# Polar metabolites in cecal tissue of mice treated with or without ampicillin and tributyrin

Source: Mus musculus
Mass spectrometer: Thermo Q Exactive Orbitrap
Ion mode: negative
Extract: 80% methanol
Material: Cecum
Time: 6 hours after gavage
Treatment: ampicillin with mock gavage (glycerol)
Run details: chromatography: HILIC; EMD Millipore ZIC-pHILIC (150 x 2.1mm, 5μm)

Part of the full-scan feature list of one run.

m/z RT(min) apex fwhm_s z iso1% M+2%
66.010 11.16 6.9e4 8 - - -
251.097 11.16 6.0e4 10 - - -
233.086 11.16 5.9e4 10 - - -
122.036 11.16 5.5e4 17 - - -
134.028 11.16 5.3e4 15 - - -
118.041 11.16 4.2e4 15 - - -
190.036 11.19 2.4e5 50 1 7 5
149.045 11.19 1.4e5 21 - - -
193.072 11.22 2.5e5 19 - - -
159.030 11.22 4.6e4 27 - - -
175.025 11.22 3.7e4 39 - - -
265.119 11.22 3.6e4 23 - - -
360.127 11.25 1.1e5 10 - - -
129.007 11.25 8.3e4 29 - - -
111.009 11.28 2.1e5 40 - - -
163.061 11.28 1.9e5 23 1 8 -
85.004 11.28 7.3e4 40 - - -
124.040 11.28 3.8e4 117 - - -
89.052 11.28 3.7e4 19 - - -
349.100 11.28 3.5e4 17 - - -
282.084 11.32 2.2e5 15 1 14 -
170.021 11.32 1.7e5 139 1 8 -
147.066 11.32 4.5e4 40 - - -
320.037 11.35 7.9e4 15 - - -
195.997 11.35 7.4e4 19 - - -
226.996 11.35 6.7e4 14 - - -
279.009 11.35 5.6e4 12 - - -
116.929 11.35 5.3e4 15 - - -
135.971 11.35 5.0e4 21 - - -
349.002 11.35 4.6e4 12 - - -
254.015 11.38 1.0e5 15 - - -
114.936 11.38 5.9e4 14 - - -
196.073 11.38 5.2e4 17 - - -
220.018 11.38 4.8e4 152 - - -
133.050 11.38 4.1e4 25 - - -
241.082 11.38 3.5e4 17 - - -
217.083 11.41 1.2e5 17 1 15 -
59.014 11.41 1.2e5 25 - - -
140.986 11.41 7.1e4 19 - - -
89.941 11.41 5.2e4 21 - - -
